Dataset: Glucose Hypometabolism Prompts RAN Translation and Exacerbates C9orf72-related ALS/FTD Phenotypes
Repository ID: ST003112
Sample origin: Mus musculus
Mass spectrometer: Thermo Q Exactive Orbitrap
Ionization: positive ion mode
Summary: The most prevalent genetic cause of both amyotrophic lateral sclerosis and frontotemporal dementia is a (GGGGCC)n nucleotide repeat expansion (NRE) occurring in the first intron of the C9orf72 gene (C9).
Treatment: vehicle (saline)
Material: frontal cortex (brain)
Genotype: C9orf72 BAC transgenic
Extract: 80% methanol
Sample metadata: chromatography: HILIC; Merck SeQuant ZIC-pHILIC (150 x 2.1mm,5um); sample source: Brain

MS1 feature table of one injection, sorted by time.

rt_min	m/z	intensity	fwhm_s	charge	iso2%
12.08	522.071	4.0e4	6	-	-
12.08	130.061	3.6e4	28	-	-
12.08	150.058	3.4e4	20	-	-
12.08	261.045	2.7e4	8	-	-
12.10	160.075	1.9e5	26	1	-
12.10	219.097	1.7e5	11	-	-
12.10	177.102	1.6e5	28	-	-
12.10	569.054	7.2e4	11	-	-
12.10	405.198	4.6e4	13	-	-
12.10	170.081	4.0e4	353	-	-
12.10	256.164	3.5e4	88	-	-
12.10	182.081	3.4e4	73	-	-
12.10	163.139	3.2e4	22	-	-
12.10	133.076	3.1e4	38	-	-
12.12	221.076	1.8e5	16	-	-
12.12	233.100	4.5e4	9	-	-
12.12	198.075	3.5e4	12	-	-
12.12	148.068	2.3e4	8	-	-
12.14	216.086	3.7e5	12	1	-
12.14	132.113	5.5e4	39	-	-
12.14	172.096	3.9e4	356	-	-
12.14	153.102	3.7e4	32	-	-
12.14	315.078	3.4e4	7	-	-
12.14	279.118	2.8e4	9	-	-
12.16	450.017	2.0e5	11	1	-
12.16	248.087	8.2e4	17	-	-
12.16	615.152	7.5e4	13	-	-
12.16	122.081	7.0e4	46	-	-
12.16	357.054	6.2e4	11	-	-
12.16	130.097	5.2e4	58	-	-
12.16	234.109	4.5e4	10	-	-
12.16	227.114	4.0e4	17	-	-
12.16	506.012	3.7e4	11	-	-
12.16	145.133	3.5e4	334	-	-
12.16	165.102	2.9e4	324	-	-
12.16	153.077	2.8e4	180	-	-
12.16	340.027	2.6e4	19	-	-
12.16	319.160	2.5e4	7	-	-
12.16	132.081	2.4e4	7	-	-
12.18	469.048	9.5e4	11	-	-
12.18	245.041	4.3e4	11	-	-
12.18	394.126	3.8e4	11	-	-
12.18	219.174	2.5e4	14	-	-
12.18	231.133	2.2e4	14	-	-
12.20	241.048	3.3e5	14	1	-
12.20	338.075	1.5e5	14	-	-
12.20	285.068	8.6e4	10	-	-
12.20	263.086	6.9e4	16	-	-
12.20	302.243	5.5e4	16	-	-
12.20	346.039	4.9e4	12	-	-
12.20	163.125	3.3e4	37	-	-
12.20	173.128	2.6e4	28	-	-
12.20	226.118	2.1e4	7	-	-
12.24	244.092	8.8e4	12	-	-
12.24	290.145	7.5e4	10	-	-
12.24	827.920	3.1e4	7	-	-
12.24	230.149	2.9e4	12	-	-
12.24	652.050	2.8e4	5	-	-
12.24	230.139	2.8e4	183	-	-
12.24	208.133	2.6e4	14	-	-
12.24	132.081	2.3e4	10	-	-
12.24	147.082	2.3e4	7	-	-
12.26	625.113	3.3e5	12	1	-
12.26	266.159	1.7e5	23	-	-
12.26	630.069	1.1e5	11	-	-
12.26	140.037	5.8e4	12	-	-
12.26	710.076	4.6e4	21	-	-
12.26	620.098	4.2e4	14	-	-
12.26	524.101	4.0e4	7	-	-
12.26	490.072	3.9e4	10	-	-
12.26	163.139	3.2e4	26	-	-
12.26	126.102	3.2e4	7	-	-
12.26	405.008	3.2e4	15	-	-
12.26	466.213	3.1e4	11	-	-
12.26	776.080	2.8e4	5	-	-
12.26	134.081	2.3e4	114	-	-
12.28	237.107	8.5e4	17	-	-
12.28	117.102	8.5e4	56	-	-
12.28	422.034	7.2e4	22	-	-
12.28	233.041	6.4e4	14	-	-
12.28	709.933	5.6e4	16	-	-
12.28	710.219	5.5e4	11	-	-
12.28	427.030	4.0e4	7	-	-
12.30	371.035	2.8e5	10	-	-
12.30	697.099	5.9e4	7	-	-
12.30	178.072	2.7e4	12	-	-
12.32	323.108	8.0e4	14	-	-
12.32	273.147	7.8e4	9	-	-
12.32	709.789	5.0e4	14	-	-
12.32	163.125	2.9e4	19	-	-
12.32	194.153	2.7e4	248	-	-
12.32	84.057	2.2e4	155	-	-
12.34	247.093	1.6e5	11	-	-
12.34	249.053	7.8e4	12	-	-
12.34	255.064	6.8e4	11	-	-
12.34	351.040	6.4e4	12	-	-
12.34	144.617	5.2e4	6	-	-
12.34	828.088	3.4e4	11	-	-
12.34	98.060	3.1e4	329	-	-
12.34	233.066	2.7e4	8	-	-
12.34	617.947	2.5e4	9	-	-
12.34	132.081	2.4e4	20	-	-
12.36	447.030	1.1e5	8	-	-
12.36	188.055	6.5e4	6	-	-
12.36	706.062	5.6e4	9	-	-
12.36	212.083	4.8e4	20	-	-
12.36	579.071	3.1e4	9	-	-
12.36	666.928	2.9e4	5	-	-
12.36	165.065	2.8e4	328	-	-
12.39	144.065	3.5e5	10	1	-
12.39	168.065	2.4e5	11	1	-
12.39	217.987	2.5e4	24	-	-
12.39	108.044	2.3e4	34	-	-
12.41	260.010	4.0e4	32	-	-
12.41	430.860	2.7e4	21	-	-
12.43	253.007	2.0e5	16	-	-
12.43	97.028	1.8e5	13	-	-
12.43	140.010	1.2e5	13	-	-
12.43	487.115	1.0e5	13	-	-
12.43	256.927	8.3e4	13	-	-
12.43	400.899	6.7e4	13	-	-
12.43	98.984	5.4e4	13	-	-
12.43	279.004	4.2e4	23	-	-
12.43	531.862	4.1e4	20	-	-
12.43	373.910	3.5e4	19	-	-
12.43	147.983	3.2e4	19	-	-
12.43	396.859	2.6e4	20	-	-
12.43	316.893	2.4e4	11	-	-
12.43	414.895	2.4e4	18	-	-
12.45	231.026	3.7e5	14	1	-
12.45	213.015	3.7e5	14	1	-
12.45	416.859	3.6e5	15	1	-
12.45	433.885	2.5e5	15	-	-
12.45	336.893	2.1e5	18	-	-
12.45	438.841	2.1e5	20	-	-
12.45	196.960	6.0e4	13	-	-
12.45	450.924	5.3e4	13	-	-
12.45	278.097	5.2e4	14	-	-
12.45	540.832	3.6e4	21	-	-
12.45	195.005	3.4e4	11	-	-
12.45	311.963	3.0e4	9	-	-
12.45	170.044	2.5e4	32	-	-
12.45	654.768	2.3e4	18	-	-
12.45	414.883	2.2e4	18	-	-
12.47	112.050	1.5e5	32	-	-
12.47	342.138	1.3e5	43	-	-
12.47	353.919	1.2e5	20	-	-
12.47	254.041	1.2e5	14	-	-
12.47	262.138	4.9e4	14	-	-
12.47	401.059	4.2e4	10	-	-
12.47	316.960	3.7e4	18	-	-
12.47	573.818	3.4e4	14	-	-
12.47	156.065	3.2e4	77	-	-
12.47	116.052	3.1e4	13	-	-
12.47	224.185	3.1e4	327	-	-
12.47	507.917	2.8e4	8	-	-
12.47	477.911	2.8e4	15	-	-
12.47	218.942	2.8e4	19	-	-
12.47	263.027	2.5e4	20	-	-
12.47	409.940	2.5e4	8	-	-
12.47	294.937	2.5e4	11	-	-
12.47	270.063	2.2e4	14	-	-
12.47	399.903	2.2e4	8	-	-
12.47	292.101	2.2e4	24	-	-
12.49	194.048	7.7e4	68	-	-
12.49	292.078	7.7e4	14	-	-
12.49	116.010	7.5e4	14	-	-
12.49	218.983	5.0e4	28	-	-
12.49	252.143	4.8e4	68	-	-
12.49	392.913	2.9e4	9	-	-
12.49	304.078	2.8e4	13	-	-
12.49	290.145	2.4e4	9	-	-
12.49	514.836	2.2e4	11	-	-
12.51	176.961	7.2e4	24	-	-
12.51	304.160	2.8e4	13	-	-
12.51	103.955	2.7e4	29	-	-
12.51	578.773	2.4e4	19	-	-
12.51	174.148	2.1e4	309	-	-
12.53	163.125	3.2e4	23	-	-
12.55	191.066	2.0e5	13	-	-
12.55	260.052	4.7e4	15	-	-
12.55	460.822	4.1e4	24	-	-
12.55	202.107	2.5e4	324	-	-
12.57	243.026	2.2e5	17	-	-
12.57	240.924	4.6e4	47	-	-
12.57	145.049	4.0e4	14	-	-
12.60	291.129	3.3e5	11	1	-
12.60	192.032	3.2e5	17	1	-
12.60	278.062	8.6e4	19	-	-
12.60	146.027	4.6e4	19	-	-
12.60	263.052	4.4e4	11	-	-
12.60	416.871	3.9e4	25	-	-
12.60	322.088	2.4e4	9	-	-
12.60	207.005	2.1e4	9	-	-
12.62	283.018	6.7e4	18	-	-
12.62	135.101	2.3e4	13	-	-
12.62	115.050	2.3e4	303	-	-
12.62	133.075	2.2e4	22	-	-
12.64	109.028	3.2e4	13	-	-
12.64	163.139	3.1e4	29	-	-
